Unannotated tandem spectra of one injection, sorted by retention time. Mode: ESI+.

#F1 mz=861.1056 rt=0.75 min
>50%	622.030	240.078
15-50%	195.056	242.075
4-15%	623.037	205.043	241.083	222.066	223.052
<4%	224.067	197.053	624.033	177.045	540.016	196.057	207.038	194.081	621.861	151.033	242.038	225.049	179.049

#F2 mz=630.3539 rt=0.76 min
>50%	240.076	195.058	242.076
15-50%	205.042	222.064	177.046	125.014	197.055
4-15%	179.026	151.030	241.082	153.030	178.047	207.038	223.074	224.062	223.052	179.068	326.024	197.028	206.023	170.074

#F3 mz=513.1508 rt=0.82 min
>50%	337.121
15-50%	338.119	513.157
4-15%	339.108	238.061	205.043	413.271	301.033	246.999	300.000	102.059	220.990	366.109	292.094	210.026
<4%	105.067

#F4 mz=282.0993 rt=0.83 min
>50%	205.042
15-50%	170.073	169.067	204.058	207.039	206.046	152.063
4-15%	177.047	222.069	187.032	137.016	142.079	189.028	141.070	138.009	177.026	188.033	171.072	224.073	179.037	247.065
<4%	223.075

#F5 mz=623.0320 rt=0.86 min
>50%	540.006	623.030
15-50%	477.990	558.016	475.995	393.968	455.989	413.977	415.973
4-15%	541.008	331.953	351.958	289.943	353.953	125.992	457.983	478.979	395.967	373.961	287.947	247.935	329.959

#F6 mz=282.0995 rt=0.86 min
>50%	205.042
15-50%	170.071	204.056	207.038	206.050	169.067	187.033
4-15%	222.065	177.048	152.063	142.077	141.071	189.033	137.014	138.013	194.041
<4%	194.069	224.065	168.080	139.018	171.076	156.010

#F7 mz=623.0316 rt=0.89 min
>50%	540.007	623.032
15-50%	477.988	558.017	393.970	475.996	455.989	415.974
4-15%	413.975	541.012	331.953	351.958	353.954	457.984	289.940	329.958	269.938	373.962	287.950	395.962	478.989	559.016

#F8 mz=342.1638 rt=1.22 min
>50%	239.140	171.074
15-50%	156.065	257.079
4-15%	125.068	240.145	213.126	154.050	144.104	126.055	342.163	182.044	172.080	110.059	110.092	157.068	327.086	193.133	153.063	136.034	128.073	211.060

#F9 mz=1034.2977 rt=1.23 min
>50%	413.262
15-50%	414.267
4-15%	301.143	301.118	325.167	413.179	415.282	487.017

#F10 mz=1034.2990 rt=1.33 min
>50%	413.262
15-50%	414.272
4-15%	301.146	415.288	413.176	750.042	302.149	414.182	834.635

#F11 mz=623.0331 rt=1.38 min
>50%	540.007	623.032
15-50%	477.989	558.018	393.969	475.995	455.985	331.954	415.973
4-15%	541.013	413.976	351.960	289.945	478.988	290.928	457.986	373.964	353.955	125.991	354.941	395.964	416.962

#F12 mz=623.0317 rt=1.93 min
>50%	540.006	623.033
15-50%	477.988	558.016	475.993	393.967	455.985
4-15%	415.972	331.952	413.977	541.008	351.959	289.940	457.982	353.958	478.990	287.947	269.935	125.991	290.925	559.017	291.938

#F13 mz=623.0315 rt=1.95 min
>50%	540.005	623.030
15-50%	477.989	558.018	393.969	475.996	455.986
4-15%	415.975	413.975	541.010	331.953	351.958	289.943	457.983	353.955	395.968	287.944	478.990	329.957	125.990	291.938	290.923

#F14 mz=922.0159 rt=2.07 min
>50%	922.018
<4%	565.979	677.971	790.994	350.062

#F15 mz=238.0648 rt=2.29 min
>50%	178.042
15-50%	180.041
4-15%	143.070	125.018	151.032	178.003	180.003	179.044	169.067	141.010	192.047	177.045	142.077	146.064	107.067	167.037	149.012	172.099	175.035	194.946

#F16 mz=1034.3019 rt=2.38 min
>50%	413.266
15-50%	414.271
4-15%	301.144	415.274	302.142	414.197	644.015	729.666
<4%	171.107	413.155	996.757

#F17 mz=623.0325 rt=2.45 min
>50%	540.005	623.032
15-50%	477.989	558.018	475.994	393.969	455.985	413.976
4-15%	415.972	541.005	331.953	351.961	457.981	289.942	290.929	309.953	373.964	311.947	269.933	353.954	478.991	395.965

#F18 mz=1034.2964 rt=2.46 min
>50%	413.264
15-50%	414.267
4-15%	301.135	302.152	384.089	720.667	378.995	415.278	329.150	674.241	167.047	623.159

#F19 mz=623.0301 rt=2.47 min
>50%	540.005	623.032
15-50%	558.016	477.987	393.970	475.990	455.987	415.973
4-15%	413.976	331.952	351.960	541.008	289.945	457.981	353.955	329.958	291.939	559.017	290.930	309.950	373.966	269.939

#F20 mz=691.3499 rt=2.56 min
>50%	301.071
15-50%	413.258	302.077
4-15%	414.266	226.027	303.068	301.147	301.011
<4%	622.038	197.037	459.195	342.105	279.085	187.145	145.089	225.078	253.148	366.197	129.993	200.026	301.985	371.060

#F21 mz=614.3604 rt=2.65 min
>50%	207.057	224.082
15-50%	179.061	209.055	226.082	125.013	208.059
4-15%	225.088	181.057	206.075	127.011	189.042
<4%	180.065	227.085	210.056	149.023	163.029	190.053	323.052	180.043	165.033	279.092

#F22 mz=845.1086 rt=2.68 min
>50%	224.083	207.057
15-50%	226.081	209.055	179.062	208.061
4-15%	225.084	125.015	622.025	181.057	206.072	210.061	227.082
<4%	189.045	180.070	127.011	623.028	179.020	163.029	226.021	153.063	378.139

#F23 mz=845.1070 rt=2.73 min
>50%	224.083	207.057
15-50%	226.082	209.053	179.062
4-15%	208.059	622.029	125.014	225.085	181.060
<4%	206.072	180.061	127.013	163.030	227.085	207.001	210.054	428.196	165.025	621.929	189.049	224.018

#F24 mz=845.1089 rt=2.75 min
>50%	224.084	207.056
15-50%	226.082	209.053	179.063
4-15%	225.088	208.062	622.033	125.015	181.062
<4%	621.960	189.042	206.071	127.010	163.036	207.001	227.086	180.068	450.182	429.197	124.989	208.010

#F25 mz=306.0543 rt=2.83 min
>50%	125.015	191.062
15-50%	163.031	127.012	193.061	192.068	149.016
4-15%	156.094	165.025	208.091	128.063	164.033	126.020	155.066	209.078	141.011	155.084	210.079
<4%	151.010	150.015	173.131	178.042

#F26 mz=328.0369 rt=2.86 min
>50%	208.088
15-50%	209.090	210.087
4-15%	248.086	207.150	140.026	191.063	125.015	310.178	233.034	231.052	163.028	172.107	149.018	250.080	153.064	215.027
<4%	152.066	225.122	166.041	295.082	251.067

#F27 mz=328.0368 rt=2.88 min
>50%	208.087
15-50%	207.151	233.039	210.087	140.026	163.031	248.086
4-15%	209.089	191.062	125.017	231.056	153.071	251.045	225.125	227.137	152.059	158.114	149.014	182.053	208.151	207.121	215.080

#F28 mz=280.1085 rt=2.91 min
>50%	205.041
15-50%	170.072	207.038	125.014	169.065	206.045
4-15%	187.031	152.062	204.052	120.081	179.064	236.128	189.029	141.069	138.010	163.031	171.073	262.102	177.048	142.080
<4%	153.063	165.007

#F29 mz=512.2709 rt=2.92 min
>50%	215.139
4-15%	216.146	237.014	183.112	471.116	263.031	298.137	129.104	227.142	121.036	368.143	319.114	327.044	157.092	181.092	255.141	187.108	255.102	215.078	126.082	171.082	433.062

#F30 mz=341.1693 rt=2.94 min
>50%	180.065
4-15%	152.071	138.056	181.071	198.072	136.080	139.059
<4%	126.091	153.073	153.054	220.100	258.100	116.065	197.064	147.086	207.046	260.096	247.101	227.174	222.109	162.059	182.071

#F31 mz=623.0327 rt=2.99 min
>50%	540.007	623.033
15-50%	477.991	558.014	393.972	475.993	455.988	413.978	415.972
4-15%	541.011	331.954	457.981	351.960	289.943	353.954	329.958	559.022	125.992	395.964	287.947	478.987	247.930

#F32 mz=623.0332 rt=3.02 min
>50%	540.007	623.034
15-50%	477.989	558.019	475.994	393.968	455.989
4-15%	415.973	413.977	331.952	541.012	351.957	289.942	457.986	291.940	478.981	269.935	559.020	353.954	287.945	125.991	311.949

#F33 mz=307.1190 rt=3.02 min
>50%	206.074	178.043
15-50%	208.071	224.045	180.037	290.094	171.102	170.097	307.115	143.072	207.079	138.011	255.126	206.034	191.061	163.031
4-15%	179.044	207.046	125.014	230.073	291.099	292.090

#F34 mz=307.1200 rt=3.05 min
>50%	206.072	178.042
15-50%	224.044	180.038	207.079	290.095	307.121	208.070	170.099	206.030	125.013
4-15%	171.105	226.045	143.071	292.094	138.006	255.128	189.043	230.074	179.043	191.061	163.028

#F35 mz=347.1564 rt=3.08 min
>50%	204.063	270.206	347.154	252.190
15-50%	328.243	310.232	268.223	153.130	158.117
4-15%	253.195	182.153	130.120	256.044	271.209	164.069	228.050	205.074	171.075	126.098	184.128	136.074	269.232

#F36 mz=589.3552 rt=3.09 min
>50%	171.114	341.181	171.076
15-50%	323.174	159.111	143.117	270.141	272.159	164.072	189.087	187.109	182.078	254.142	201.124	231.172	359.193	347.157	143.083	271.147	229.117	415.089	245.073

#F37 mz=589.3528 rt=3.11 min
>50%	171.112	143.118	341.183
15-50%	159.113	270.144	231.170	171.077	187.106	323.163	164.071	272.166	415.094	254.152	245.079	189.086	252.135	182.081	440.253	288.158	342.187	358.159	359.182

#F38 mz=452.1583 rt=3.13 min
>50%	125.015	228.096	179.060	211.072	210.088	125.071
15-50%	207.054	236.085	199.075	416.130	127.012	181.057	153.067	209.052	124.039	125.055	163.034	418.143	434.147
4-15%	142.049	436.144	435.143

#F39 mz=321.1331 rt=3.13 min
>50%	206.074
15-50%	238.059	171.100	304.109	191.058	208.070	207.080	190.052	222.106	153.072	154.073	240.060	178.048	163.032	125.002	277.077	220.057
4-15%	125.017	303.108	244.094	269.124	170.097

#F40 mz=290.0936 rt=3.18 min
>50%	246.105
15-50%	204.057	248.104	247.107
4-15%	205.062	231.079	203.048	206.059	169.085	220.071	233.076	217.065	290.092	245.111	244.080	218.075	142.077
<4%	230.072	249.104	163.030	288.075	272.011

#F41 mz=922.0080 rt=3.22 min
>50%	922.008
4-15%	303.074	789.994	564.244	305.068
<4%	261.179	359.076	565.963	363.174	217.096	274.120	823.314	183.150	301.145	404.147	268.084	466.120	766.940	215.024	136.062	580.214	255.122

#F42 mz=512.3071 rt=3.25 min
>50%	185.165
15-50%	227.105	457.266	213.163	340.181	243.133	129.103	199.106
4-15%	355.194	186.167	194.040	215.138	226.151	231.164	209.090	383.193	195.117	196.027	213.141	213.084	494.260	195.044

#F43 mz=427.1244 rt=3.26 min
>50%	222.067
15-50%	224.064	206.072
4-15%	223.071	251.093	171.101	194.037	207.081	208.073	204.057	170.096	205.054
<4%	189.046	233.085	253.095	249.069	225.070	209.077	97.086	196.033	143.072	96.081

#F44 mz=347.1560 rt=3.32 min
>50%	204.063	347.156
15-50%	270.207	252.194
4-15%	206.079	148.071	310.239	205.067	253.197	256.044	164.070	271.186	268.221	271.207	328.248	329.243	138.994	243.172	152.030	247.102	329.158	171.102

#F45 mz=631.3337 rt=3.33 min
>50%	182.080	164.070
15-50%	183.084
4-15%	224.083	246.065	165.073	226.081	207.056	136.075	248.062	209.053
<4%	225.088	179.062	289.152	247.068	126.092	184.089	307.166	181.060	227.084	208.062	325.177

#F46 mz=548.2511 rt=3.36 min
>50%	207.057	224.085	246.064
15-50%	179.061	209.052	226.079	125.016	265.103
4-15%	105.036	208.064	206.076	181.059	182.078	225.073	201.096	247.067	164.069	210.056	248.060	180.067	227.089	266.080

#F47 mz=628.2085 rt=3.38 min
>50%	182.081	246.064	164.069
15-50%	207.056	224.084	248.065	226.079	247.070
4-15%	183.081	209.053	324.144	451.226	165.071	136.077	227.080	179.053	226.044	326.207	328.238	345.113	225.089	149.091

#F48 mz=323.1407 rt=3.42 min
>50%	164.069
15-50%	136.074	201.102	105.038
4-15%	259.143	182.080	243.107	138.992	126.088	169.085	174.098	321.127	125.019	194.070	196.072	232.087	184.078	220.033	277.144	208.076	202.119	141.004

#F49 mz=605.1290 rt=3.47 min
>50%	227.032	207.058	224.084
15-50%	356.075	281.042	179.062	226.076	293.043	125.018	130.049	209.053	181.027	206.070
4-15%	209.011	190.017	208.061	339.056	208.031	215.139	357.079	282.047	218.011

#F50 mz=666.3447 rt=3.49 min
>50%	147.075	282.183
15-50%	260.159	130.048	626.284	300.188	419.263	187.108	447.252	413.262	498.217	664.333	663.338
4-15%	348.183	529.231	622.027	213.121	258.106	371.203	420.183	345.126	283.145

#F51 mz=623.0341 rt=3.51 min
>50%	540.006	623.032
15-50%	477.989	558.018	393.969	455.986	475.994
4-15%	415.973	413.979	541.008	351.963	331.953	457.987	289.944	373.965	478.989	311.950	287.943	559.017	352.942	395.963	204.974

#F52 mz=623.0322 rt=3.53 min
>50%	540.006	623.033
15-50%	477.989	558.018	393.969	475.995	455.988	415.972
4-15%	413.976	331.954	541.010	351.957	269.939	457.987	289.944	478.989	291.938	287.950	559.014	125.992	290.928	329.959

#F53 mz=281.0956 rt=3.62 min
>50%	121.030
15-50%	161.072	123.028	178.041	201.098	149.025
4-15%	122.032	204.051	164.025	133.103	234.059	208.060	279.083	236.053	202.114	148.999	143.070	238.089	144.075	219.016	237.088	171.096

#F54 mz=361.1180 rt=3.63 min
>50%	303.077	361.115
15-50%	183.053	259.144
4-15%	304.077	125.019	121.032	178.048	281.106	207.083	218.074	304.040	223.084	291.165	170.099	346.138	321.091	281.084	145.051	133.104	305.073	183.098

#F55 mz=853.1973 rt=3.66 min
>50%	438.092
15-50%	440.088	439.093
4-15%	262.062	441.095	246.066	440.024
<4%	264.058	207.056	222.062	416.114	240.079	244.051	281.094	441.059	248.057	289.162	307.163	439.007	430.306	215.026	230.043

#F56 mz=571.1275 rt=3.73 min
>50%	318.087
15-50%	189.047	320.081	305.042	249.076	319.088	130.047
4-15%	251.076	430.114	272.079	211.066	361.090	287.095	232.048	290.097	274.099	229.153	241.027	197.052	187.153	206.058	257.062

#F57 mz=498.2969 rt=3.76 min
>50%	333.219	462.268	126.021	209.131	337.252	213.165	351.230
15-50%	199.146	223.146	408.248	158.080	426.262	227.142	315.211	463.266	208.064	145.100	410.270	185.131	338.249	159.114	119.084

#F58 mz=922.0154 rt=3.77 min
>50%	922.015	410.263
15-50%	335.239	428.278	438.095	504.293	512.246	512.276
4-15%	411.270	446.288	462.279	439.091	336.238	426.274	429.272	444.275	464.301	317.225	460.253	411.223	482.316	416.111

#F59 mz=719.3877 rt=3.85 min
>50%	719.389
15-50%	701.382	257.078	683.381
4-15%	683.336	702.382	684.368	333.133	171.078	330.269	699.341	189.108	616.365	277.216	336.240	717.372	258.077	703.382	265.192	283.204
<4%	274.103	598.350

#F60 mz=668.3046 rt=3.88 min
>50%	227.030
15-50%	356.074	478.185	252.155	181.030	209.005	293.048	281.046	142.049
4-15%	295.194	474.324	339.047	479.196	622.036	187.153	403.148	666.391	194.038	632.315	263.027	318.099	171.072

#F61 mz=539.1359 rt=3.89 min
>50%	318.087
15-50%	320.086	245.058	291.063	189.046	148.004	319.091	130.049
4-15%	249.078	361.092	142.032	191.044	333.094	162.020	272.084	484.244	188.038	287.095	274.092	254.117	290.093	244.089

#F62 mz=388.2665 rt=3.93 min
>50%	149.023
4-15%	127.012	193.060	145.099	121.032	105.070	199.148	355.257	135.118	161.132	167.028	147.121	131.088	119.085	192.068	143.080	277.210	327.077	371.262	369.112	185.127	191.059

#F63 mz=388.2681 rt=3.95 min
>50%	149.023
15-50%	121.030	105.071
4-15%	199.150	145.099	369.101	131.087	125.096	159.118	127.014	173.129	355.262	193.047	180.065	213.170	143.085	209.130	189.104	107.084	198.147	353.219	351.235

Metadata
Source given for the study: animalia
Acquired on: maXis
Preparation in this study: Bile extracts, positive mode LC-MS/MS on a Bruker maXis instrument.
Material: bile
Method: positive mode LC-MS/MS, maXis
Title: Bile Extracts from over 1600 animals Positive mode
